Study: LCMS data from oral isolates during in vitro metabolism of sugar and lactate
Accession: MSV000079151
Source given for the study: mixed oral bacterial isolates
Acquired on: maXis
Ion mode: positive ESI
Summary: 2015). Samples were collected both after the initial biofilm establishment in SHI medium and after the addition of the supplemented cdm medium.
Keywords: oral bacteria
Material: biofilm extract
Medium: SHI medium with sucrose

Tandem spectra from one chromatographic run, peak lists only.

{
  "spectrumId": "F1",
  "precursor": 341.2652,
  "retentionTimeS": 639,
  "x": [341.2661, 221.1368, 190.0869, 201.8171, 269.1266, 144.1441, 265.8462, 127.9939, 171.0144, 300.3053],
  "intensity": [100, 14, 14, 13, 12, 11, 11, 10, 10, 10]
}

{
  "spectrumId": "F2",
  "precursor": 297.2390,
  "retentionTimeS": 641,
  "x": [297.2395, 121.1018, 245.1933, 277.2516, 258.0638, 214.9348, 190.8743, 209.1371, 187.0787, 275.2758],
  "intensity": [100, 12, 11, 11, 10, 10, 9, 9, 8, 8]
}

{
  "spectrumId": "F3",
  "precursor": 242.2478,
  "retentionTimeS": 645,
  "x": [242.2482, 240.2258, 202.9001, 200.9708, 183.0440, 120.9619, 226.1726],
  "intensity": [100, 12, 9, 7, 7, 6, 4]
}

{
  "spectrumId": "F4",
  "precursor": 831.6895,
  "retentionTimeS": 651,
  "x": [184.0733, 831.6899, 185.0751, 222.0808, 113.0291, 670.6271, 282.2928, 616.1834, 300.2950, 315.2864],
  "intensity": [100, 28, 13, 10, 10, 10, 9, 8, 8, 8]
}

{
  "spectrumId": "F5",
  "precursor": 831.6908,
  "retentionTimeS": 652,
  "x": [184.0724, 831.6925, 125.0003, 283.2815, 147.0921, 185.0784, 638.8544, 268.2826, 128.8590, 689.6481],
  "intensity": [100, 23, 20, 14, 13, 12, 12, 11, 11, 11]
}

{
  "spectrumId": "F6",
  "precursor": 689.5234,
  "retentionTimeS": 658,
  "x": [184.0732, 689.5145, 470.2500, 213.0551, 580.4059, 239.0624, 355.0642, 463.3182, 650.1305, 279.8159],
  "intensity": [100, 23, 18, 17, 17, 16, 16, 16, 16, 15]
}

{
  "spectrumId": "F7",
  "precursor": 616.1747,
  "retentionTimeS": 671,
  "x": [616.1733, 557.1645, 136.0605, 558.1641, 598.3818, 498.1487, 614.1780, 559.1782, 149.0680, 314.9333],
  "intensity": [100, 84, 31, 28, 19, 17, 13, 13, 10, 9]
}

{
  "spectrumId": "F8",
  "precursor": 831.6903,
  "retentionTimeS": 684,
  "x": [184.0721, 831.6922, 104.1079, 342.8845, 670.6492, 162.0875, 359.0230, 828.2025, 517.1522, 628.7700],
  "intensity": [100, 39, 12, 11, 10, 10, 9, 9, 9, 9]
}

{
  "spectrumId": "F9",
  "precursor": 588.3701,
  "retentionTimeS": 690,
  "x": [197.0594, 588.3686, 169.0640, 124.0392, 123.0548, 97.0988, 198.0619, 141.0708, 213.0910, 142.0730],
  "intensity": [100, 23, 21, 18, 15, 12, 11, 11, 7, 7]
}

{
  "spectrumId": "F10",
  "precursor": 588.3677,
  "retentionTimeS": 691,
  "x": [197.0588, 588.3678, 198.0630, 124.0395, 169.0640, 141.0687, 187.0738, 213.0930, 170.0647, 197.0253],
  "intensity": [100, 43, 15, 11, 9, 9, 8, 7, 5, 4]
}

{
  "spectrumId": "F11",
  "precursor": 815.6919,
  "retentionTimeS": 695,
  "x": [184.0732, 811.3649, 167.0524, 343.0282, 124.9981, 415.2731, 600.0948, 304.0755, 308.0257, 270.0175],
  "intensity": [100, 13, 11, 11, 11, 10, 10, 10, 10, 9]
}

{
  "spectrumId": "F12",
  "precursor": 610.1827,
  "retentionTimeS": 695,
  "x": [355.0715, 610.1856, 299.0591, 149.0444, 266.9999, 356.0672, 167.0546, 281.0498, 151.0315, 239.0938],
  "intensity": [100, 73, 63, 38, 33, 29, 29, 27, 27, 24]
}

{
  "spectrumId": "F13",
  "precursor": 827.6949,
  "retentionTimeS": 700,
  "x": [184.0719, 793.2545, 616.1801, 786.8680, 517.5593, 318.7761, 140.8623, 485.1781, 142.0254, 210.1156],
  "intensity": [100, 10, 10, 10, 9, 9, 9, 8, 8, 8]
}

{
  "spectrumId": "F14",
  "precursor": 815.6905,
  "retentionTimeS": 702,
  "x": [184.0721, 185.0746, 813.6860, 171.0818, 184.1051, 86.0959, 125.0024, 284.0346, 813.3445, 441.2521],
  "intensity": [100, 14, 14, 12, 10, 9, 9, 8, 8, 8]
}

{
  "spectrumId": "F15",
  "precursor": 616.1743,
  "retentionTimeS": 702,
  "x": [616.1733, 557.1638, 614.1784, 558.1638, 150.0470, 555.1688, 598.4058, 358.0627, 136.0627, 355.0700],
  "intensity": [100, 70, 37, 22, 19, 16, 14, 13, 13, 13]
}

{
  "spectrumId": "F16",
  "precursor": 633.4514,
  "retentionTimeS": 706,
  "x": [353.2670, 633.4545, 304.2596, 351.2485, 354.2698, 209.0824, 152.0596, 462.7666, 496.4430, 265.9531],
  "intensity": [100, 58, 43, 32, 25, 18, 13, 13, 13, 12]
}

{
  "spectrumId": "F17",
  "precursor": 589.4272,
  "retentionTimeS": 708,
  "x": [589.4288, 427.3090, 285.0082, 355.0730, 198.0663, 288.2918, 299.0636, 267.0011, 415.1880, 197.0581],
  "intensity": [100, 16, 16, 15, 14, 13, 13, 11, 11, 11]
}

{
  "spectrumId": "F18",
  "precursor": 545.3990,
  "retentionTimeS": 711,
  "x": [545.3995, 319.0989, 176.9951, 162.9096, 201.0523, 313.2000, 246.8017, 543.2816, 223.1334, 187.0730],
  "intensity": [100, 16, 15, 13, 12, 12, 10, 10, 10, 9]
}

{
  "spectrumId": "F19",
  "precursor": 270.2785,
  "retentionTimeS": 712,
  "x": [270.2784, 116.1056, 254.2520, 153.0677, 229.2117, 135.0281, 213.2128, 130.1052, 163.1470, 211.1425],
  "intensity": [100, 15, 10, 9, 9, 9, 9, 9, 8, 8]
}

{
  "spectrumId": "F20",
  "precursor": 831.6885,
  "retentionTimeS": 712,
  "x": [184.0726, 831.6911, 670.6269, 185.0759, 252.2679, 300.2887, 144.1487, 423.9623, 98.9816, 104.1242],
  "intensity": [100, 23, 13, 11, 8, 7, 7, 5, 5, 5]
}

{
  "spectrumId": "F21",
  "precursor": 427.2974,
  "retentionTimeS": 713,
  "x": [159.0206, 427.2957, 293.0567, 411.2923, 425.1975, 113.0332, 312.9854, 111.0597, 222.0450, 174.0665],
  "intensity": [100, 11, 10, 9, 8, 8, 8, 8, 7, 7]
}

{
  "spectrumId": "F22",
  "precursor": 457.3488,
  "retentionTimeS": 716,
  "x": [457.3472, 260.0824, 184.0754, 147.0775, 157.0804, 246.0435, 187.0812, 259.1312, 249.1243, 455.4023],
  "intensity": [100, 11, 11, 10, 10, 9, 9, 9, 9, 9]
}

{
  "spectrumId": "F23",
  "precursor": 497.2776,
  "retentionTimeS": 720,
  "x": [497.2785, 111.1349, 479.3152, 494.3146, 147.1209, 196.1445, 452.7590, 465.2369, 197.1340, 235.0927],
  "intensity": [100, 14, 13, 12, 12, 11, 11, 11, 11, 11]
}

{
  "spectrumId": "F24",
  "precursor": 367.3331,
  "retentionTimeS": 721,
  "x": [367.3309, 105.0797, 348.7695, 159.1224, 109.1012, 324.3218, 282.1282, 341.2594, 165.1590, 155.1876],
  "intensity": [100, 87, 74, 70, 69, 67, 66, 66, 64, 63]
}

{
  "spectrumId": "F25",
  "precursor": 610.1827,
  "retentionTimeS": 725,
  "x": [355.0687, 610.1813, 239.0946, 299.0614, 356.0693, 285.0097, 281.0484, 221.0820, 149.0418, 266.9952],
  "intensity": [100, 46, 36, 34, 33, 31, 24, 21, 19, 19]
}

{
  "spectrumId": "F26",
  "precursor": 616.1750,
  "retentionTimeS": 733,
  "x": [616.1752, 557.1649, 357.0650, 614.1772, 287.0136, 358.0652, 356.0664, 136.0593, 558.1660, 239.0940],
  "intensity": [100, 63, 44, 32, 24, 23, 22, 22, 20, 20]
}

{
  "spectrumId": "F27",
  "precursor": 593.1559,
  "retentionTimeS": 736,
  "x": [355.0696, 356.0684, 281.0553, 357.0668, 402.9689, 149.0427, 419.0003, 299.0616, 285.0121, 287.0063],
  "intensity": [100, 50, 37, 31, 30, 29, 26, 23, 22, 21]
}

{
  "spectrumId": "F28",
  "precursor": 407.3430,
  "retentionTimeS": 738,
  "x": [407.3408, 184.0723, 264.2678, 399.8515, 305.2444, 398.3431, 400.8499, 369.4023, 399.3509, 260.9873],
  "intensity": [100, 70, 57, 17, 14, 14, 13, 13, 13, 13]
}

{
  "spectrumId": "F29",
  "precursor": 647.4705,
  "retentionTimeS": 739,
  "x": [647.4703, 637.3008, 638.3073, 644.0167, 421.9633, 393.0793, 644.3646, 525.2119, 594.9974, 174.0614],
  "intensity": [100, 38, 37, 21, 18, 17, 17, 16, 16, 15]
}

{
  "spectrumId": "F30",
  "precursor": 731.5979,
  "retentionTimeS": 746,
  "x": [184.0721, 731.5979, 185.0775, 729.5498, 389.7682, 626.9874, 164.1262, 469.2593, 213.0565, 186.0797],
  "intensity": [100, 23, 10, 9, 7, 7, 6, 6, 6, 5]
}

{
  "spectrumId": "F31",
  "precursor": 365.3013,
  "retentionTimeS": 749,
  "x": [365.3011, 184.0719, 363.2838, 175.0514, 158.1584, 265.2661, 161.1322, 159.1123, 175.1487, 363.4395],
  "intensity": [100, 8, 5, 3, 3, 3, 3, 3, 2, 2]
}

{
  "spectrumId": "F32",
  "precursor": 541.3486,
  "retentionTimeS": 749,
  "x": [541.3475, 539.3328, 505.5414, 252.0791, 463.5149, 94.0728, 208.0316, 248.1557, 506.2389, 302.0747],
  "intensity": [100, 24, 7, 6, 6, 6, 5, 5, 5, 5]
}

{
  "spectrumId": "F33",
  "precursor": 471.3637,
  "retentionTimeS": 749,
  "x": [471.3652, 469.3577, 469.3839, 302.2130, 424.2489, 469.3218, 131.9528, 149.0197, 125.0913, 287.9306],
  "intensity": [100, 13, 12, 10, 8, 8, 7, 7, 7, 7]
}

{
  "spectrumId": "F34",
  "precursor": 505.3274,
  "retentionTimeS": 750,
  "x": [505.3268, 365.3007, 195.0519, 169.0985, 190.8768, 205.0406, 255.9093, 503.3651, 415.3417, 465.2878],
  "intensity": [100, 10, 8, 8, 8, 8, 8, 8, 7, 7]
}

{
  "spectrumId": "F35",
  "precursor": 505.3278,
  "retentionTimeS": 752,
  "x": [505.3272, 503.3155, 492.9325, 273.2510, 227.0793, 235.0745, 225.0898, 317.1739, 177.0640, 274.2725],
  "intensity": [100, 9, 7, 7, 7, 7, 6, 6, 6, 6]
}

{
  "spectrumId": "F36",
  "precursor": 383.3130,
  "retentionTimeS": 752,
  "x": [383.3126, 285.2253, 381.3351, 239.1425, 131.0479, 349.2301, 264.2668, 381.3643, 119.0890, 345.2629],
  "intensity": [100, 9, 8, 8, 8, 7, 7, 6, 6, 6]
}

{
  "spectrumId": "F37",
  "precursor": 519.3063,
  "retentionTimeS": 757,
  "x": [519.3060, 223.0601, 225.0452, 307.2576, 207.0311, 299.0560, 226.0392, 235.9561, 224.0698, 301.0516],
  "intensity": [100, 31, 30, 23, 21, 18, 14, 12, 12, 12]
}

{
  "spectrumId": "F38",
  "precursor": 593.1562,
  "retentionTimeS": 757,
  "x": [355.0685, 356.0691, 299.0591, 285.0089, 357.0648, 149.0460, 221.0852, 167.0541, 222.0854, 310.3083],
  "intensity": [100, 41, 37, 36, 32, 30, 22, 16, 15, 15]
}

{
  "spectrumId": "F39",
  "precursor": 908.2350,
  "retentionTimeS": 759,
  "x": [355.0673, 371.0995, 299.0613, 372.0987, 445.1180, 908.2272, 225.0393, 373.0926, 223.0616, 359.0284],
  "intensity": [100, 91, 62, 39, 39, 38, 34, 33, 32, 30]
}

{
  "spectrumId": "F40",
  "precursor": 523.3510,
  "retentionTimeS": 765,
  "x": [225.0427, 223.0636, 299.0626, 523.3518, 521.3215, 281.0535, 207.0323, 301.0610, 381.3306, 224.0626],
  "intensity": [100, 77, 59, 53, 43, 39, 38, 37, 29, 28]
}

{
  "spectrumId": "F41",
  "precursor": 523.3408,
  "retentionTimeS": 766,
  "x": [223.0629, 225.0404, 299.0598, 505.3336, 226.0411, 300.0602, 381.3200, 207.0280, 224.0678, 228.0504],
  "intensity": [100, 76, 63, 53, 43, 43, 33, 33, 32, 31]
}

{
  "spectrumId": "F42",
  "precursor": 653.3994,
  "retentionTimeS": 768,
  "x": [355.0659, 356.0674, 653.4009, 287.0171, 281.0672, 193.1575, 285.0061, 259.1630, 355.1275, 373.1018],
  "intensity": [100, 34, 21, 21, 20, 20, 20, 19, 18, 18]
}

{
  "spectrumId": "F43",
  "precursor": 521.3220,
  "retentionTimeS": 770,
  "x": [223.0626, 521.3254, 225.0415, 299.0613, 281.0482, 224.0625, 227.0383, 207.0310, 519.2984, 300.0633],
  "intensity": [100, 85, 70, 68, 56, 44, 40, 36, 31, 30]
}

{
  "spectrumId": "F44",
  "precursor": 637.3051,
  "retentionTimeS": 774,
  "x": [637.3046, 393.0852, 634.4025, 197.0611, 394.0888, 198.0591, 111.1140, 141.0723, 91.0835, 449.1353],
  "intensity": [100, 58, 23, 22, 22, 18, 17, 17, 16, 16]
}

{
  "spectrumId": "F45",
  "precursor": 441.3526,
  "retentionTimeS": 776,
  "x": [441.3514, 359.0281, 429.0873, 59.0859, 311.2962, 167.0600, 125.0669, 191.0527, 400.0184, 226.0888],
  "intensity": [100, 27, 21, 14, 14, 13, 13, 13, 13, 12]
}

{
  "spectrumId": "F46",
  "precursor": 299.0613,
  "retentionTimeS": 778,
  "x": [299.0645, 283.0304, 217.8676, 179.1464, 163.1420, 261.2588, 266.9621, 127.1093, 139.1060, 248.9110],
  "intensity": [100, 80, 74, 61, 54, 54, 50, 47, 46, 46]
}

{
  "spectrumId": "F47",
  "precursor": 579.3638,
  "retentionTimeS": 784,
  "x": [579.3655, 564.4902, 577.4951, 472.3035, 133.0281, 401.3474, 159.0496, 576.4944, 407.3508, 173.0608],
  "intensity": [100, 16, 15, 10, 10, 10, 10, 10, 9, 9]
}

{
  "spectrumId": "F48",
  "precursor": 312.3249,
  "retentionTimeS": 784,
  "x": [312.3250, 279.1687, 124.1194, 150.9843, 172.9797, 280.1714, 116.9681, 177.0532, 224.0607, 102.0925],
  "intensity": [100, 11, 8, 7, 7, 7, 7, 7, 7, 7]
}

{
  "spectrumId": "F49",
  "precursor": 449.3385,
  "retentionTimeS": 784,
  "x": [223.0627, 225.0391, 449.3385, 431.0846, 207.0322, 227.0412, 430.0887, 359.0272, 429.0871, 225.0899],
  "intensity": [100, 66, 61, 54, 36, 34, 33, 30, 29, 29]
}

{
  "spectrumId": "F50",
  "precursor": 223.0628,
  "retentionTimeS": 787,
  "x": [223.0614, 207.0312, 209.0132, 191.0029, 178.9706, 192.0015, 210.0091, 211.0031, 209.0504, 179.9986],
  "intensity": [100, 98, 75, 68, 57, 43, 43, 40, 32, 30]
}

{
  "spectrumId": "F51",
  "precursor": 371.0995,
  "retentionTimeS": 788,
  "x": [355.0668, 266.9985, 285.0087, 356.0670, 357.0639, 268.9791, 369.4225, 371.0982, 270.9720, 299.0591],
  "intensity": [100, 46, 42, 31, 24, 24, 18, 17, 16, 16]
}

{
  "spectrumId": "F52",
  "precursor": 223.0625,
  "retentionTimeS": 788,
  "x": [207.0299, 209.0086, 190.9984, 223.0630, 191.9994, 184.0236, 208.0332, 198.9882, 167.8853, 171.0137],
  "intensity": [100, 74, 43, 28, 17, 17, 14, 14, 12, 11]
}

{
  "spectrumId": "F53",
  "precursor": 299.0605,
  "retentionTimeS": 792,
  "x": [299.0592, 281.0526, 92.9462, 117.0669, 192.0950, 282.0575, 283.2640, 215.0828, 267.1727, 279.2369],
  "intensity": [100, 51, 38, 35, 32, 30, 30, 30, 30, 29]
}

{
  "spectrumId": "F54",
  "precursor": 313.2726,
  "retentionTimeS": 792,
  "x": [313.2706, 109.1009, 178.9811, 283.0298, 310.2653, 246.1147, 311.1833, 245.0649, 255.1398, 158.9742],
  "intensity": [100, 23, 21, 21, 20, 19, 19, 19, 18, 18]
}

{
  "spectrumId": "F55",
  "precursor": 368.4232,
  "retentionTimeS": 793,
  "x": [368.4233, 355.0681, 285.0064, 184.0722, 266.9990, 283.0316, 268.9741, 303.0155, 264.2667, 299.0555],
  "intensity": [100, 48, 30, 23, 19, 10, 10, 10, 10, 9]
}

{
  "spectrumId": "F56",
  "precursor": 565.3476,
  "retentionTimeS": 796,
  "x": [447.3238, 565.3498, 310.3122, 448.3232, 282.2738, 223.0756, 251.1059, 247.1104, 311.3111, 225.0900],
  "intensity": [100, 75, 61, 57, 43, 41, 34, 34, 31, 29]
}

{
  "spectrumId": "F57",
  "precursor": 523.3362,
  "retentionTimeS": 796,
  "x": [225.0429, 299.0600, 223.0634, 300.0616, 301.0568, 207.0312, 523.3367, 281.0503, 224.0623, 227.0376],
  "intensity": [100, 89, 65, 37, 36, 35, 33, 30, 24, 23]
}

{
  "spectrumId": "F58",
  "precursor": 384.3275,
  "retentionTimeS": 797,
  "x": [384.3276, 368.3386, 264.2629, 157.1025, 173.1783, 175.1460, 132.0450, 382.4046, 338.2945, 339.2934],
  "intensity": [100, 16, 11, 10, 10, 10, 10, 10, 9, 9]
}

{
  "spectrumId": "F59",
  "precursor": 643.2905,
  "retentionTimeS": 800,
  "x": [643.2889, 82.9834, 363.0984, 260.0887, 623.3207, 311.0856, 354.1281, 640.4371, 252.0759, 413.3750],
  "intensity": [100, 10, 9, 9, 9, 8, 8, 8, 7, 7]
}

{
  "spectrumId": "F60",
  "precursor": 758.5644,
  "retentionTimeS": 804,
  "x": [184.0719, 758.5735, 355.0668, 371.0956, 185.0747, 223.0630, 281.0498, 225.0420, 755.5908, 445.1241],
  "intensity": [100, 28, 22, 20, 16, 15, 14, 13, 12, 11]
}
